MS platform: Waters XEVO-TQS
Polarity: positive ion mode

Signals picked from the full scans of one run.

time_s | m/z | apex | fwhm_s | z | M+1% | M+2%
329 | 148.474 | 1.1e7 | 14 | - | - | -
329 | 292.680 | 8.7e6 | 20 | - | - | -
329 | 293.512 | 8.2e6 | 22 | - | - | -
329 | 293.576 | 6.3e6 | 10 | - | - | -
329 | 150.203 | 5.0e6 | 63 | - | - | -
329 | 222.372 | 4.7e6 | 106 | - | - | -
329 | 149.947 | 4.6e6 | 98 | - | - | -
329 | 118.248 | 4.3e6 | 77 | - | - | -
329 | 128.942 | 4.0e6 | 55 | - | - | -
331 | 144.696 | 5.4e7 | 102 | - | - | -
331 | 146.361 | 5.8e6 | 69 | - | - | -
331 | 128.878 | 4.7e6 | 104 | - | - | -
333 | 178.316 | 9.1e6 | 120 | - | - | -
333 | 177.611 | 7.4e6 | 104 | - | - | -
333 | 226.982 | 7.1e6 | 86 | - | - | -
333 | 216.929 | 5.8e6 | 59 | - | - | -
333 | 279.937 | 5.6e6 | 98 | - | - | -
333 | 150.267 | 5.0e6 | 61 | - | - | -
333 | 178.508 | 4.5e6 | 20 | - | - | -
333 | 238.765 | 4.3e6 | 14 | - | - | -
333 | 149.691 | 4.2e6 | 167 | - | - | -
333 | 238.957 | 4.0e6 | 71 | - | - | -
335 | 228.007 | 5.1e7 | 8 | - | - | -
335 | 228.263 | 4.7e7 | 8 | - | - | -
335 | 228.199 | 4.6e7 | 8 | - | - | -
335 | 228.327 | 4.3e7 | 8 | - | - | -
335 | 227.943 | 4.2e7 | 8 | - | - | -
335 | 228.071 | 4.2e7 | 8 | - | - | -
335 | 228.391 | 4.1e7 | 8 | - | - | -
335 | 228.135 | 3.9e7 | 8 | - | - | -
335 | 227.815 | 3.8e7 | 8 | - | - | -
335 | 227.879 | 3.5e7 | 8 | - | - | -
335 | 228.455 | 3.5e7 | 8 | - | - | -
335 | 250.034 | 3.3e7 | 10 | - | - | -
335 | 227.751 | 3.2e7 | 8 | - | - | -
335 | 250.162 | 3.1e7 | 10 | - | - | -
335 | 250.098 | 3.1e7 | 8 | - | - | -
335 | 250.291 | 3.1e7 | 8 | - | - | -
335 | 250.227 | 3.0e7 | 8 | - | - | -
335 | 249.906 | 3.0e7 | 8 | - | - | -
335 | 249.970 | 3.0e7 | 8 | - | - | -
335 | 228.519 | 2.7e7 | 8 | - | - | -
335 | 249.842 | 2.6e7 | 8 | - | - | -
335 | 249.778 | 2.6e7 | 8 | - | - | -
335 | 250.355 | 2.6e7 | 8 | - | - | -
335 | 227.687 | 2.5e7 | 8 | - | - | -
335 | 279.233 | 2.4e7 | 157 | - | - | -
335 | 249.714 | 2.3e7 | 8 | - | - | -
335 | 250.419 | 2.1e7 | 10 | - | - | -
335 | 228.583 | 1.8e7 | 8 | - | - | -
335 | 227.623 | 1.5e7 | 6 | - | - | -
335 | 250.547 | 1.5e7 | 6 | - | - | -
335 | 147.322 | 1.3e7 | 94 | - | - | -
335 | 272.190 | 8.6e6 | 12 | - | - | -
335 | 271.869 | 7.3e6 | 10 | - | - | -
335 | 272.061 | 7.0e6 | 18 | - | - | -
335 | 266.107 | 5.7e6 | 8 | - | - | -
335 | 292.615 | 5.5e6 | 16 | - | - | -
335 | 251.507 | 4.4e6 | 20 | - | - | -
335 | 195.221 | 3.7e6 | 18 | - | - | -
335 | 227.495 | 3.3e6 | 14 | - | - | -
335 | 239.085 | 3.2e6 | 20 | - | - | -
335 | 128.622 | 3.2e6 | 10 | - | - | -
337 | 144.824 | 5.7e7 | 102 | - | - | -
337 | 144.568 | 5.0e7 | 100 | - | - | -
337 | 145.272 | 3.8e7 | 100 | - | - | -
337 | 147.001 | 2.6e7 | 94 | - | - | -
337 | 150.139 | 5.1e6 | 67 | - | - | -
337 | 235.371 | 5.0e6 | 47 | - | - | -
337 | 221.860 | 4.9e6 | 122 | - | - | -
337 | 222.244 | 4.8e6 | 192 | - | - | -
337 | 146.105 | 4.4e6 | 29 | - | - | -
337 | 171.144 | 4.1e6 | 37 | - | - | -
340 | 144.440 | 3.8e7 | 98 | - | - | -
340 | 146.425 | 1.3e7 | 92 | - | - | -
340 | 234.026 | 1.0e7 | 49 | - | - | -
340 | 178.380 | 9.9e6 | 104 | - | - | -
340 | 233.834 | 9.8e6 | 43 | - | - | -
340 | 234.154 | 9.1e6 | 49 | - | - | -
340 | 264.890 | 6.6e6 | 8 | - | - | -
340 | 279.873 | 5.4e6 | 122 | - | - | -
340 | 253.108 | 4.8e6 | 24 | - | - | -
340 | 234.923 | 3.4e6 | 16 | - | - | -
342 | 218.914 | 1.5e7 | 8 | - | - | -
342 | 233.898 | 8.6e6 | 49 | - | - | -
342 | 233.642 | 8.2e6 | 51 | - | - | -
342 | 234.218 | 5.6e6 | 65 | - | - | -
342 | 265.146 | 5.4e6 | 8 | - | - | -
342 | 129.199 | 4.6e6 | 12 | - | - | -
342 | 171.400 | 3.5e6 | 16 | - | - | -
344 | 219.170 | 2.1e7 | 8 | - | - | -
344 | 219.234 | 1.8e7 | 8 | - | - | -
344 | 218.978 | 1.8e7 | 8 | - | - | -
344 | 219.362 | 1.7e7 | 8 | - | - | -
344 | 219.106 | 1.7e7 | 8 | - | - | -
344 | 219.042 | 1.7e7 | 14 | - | - | -
344 | 219.298 | 1.7e7 | 8 | - | - | -
344 | 218.850 | 1.6e7 | 8 | - | - | -
344 | 218.786 | 1.5e7 | 8 | - | - | -
344 | 219.426 | 1.4e7 | 8 | - | - | -
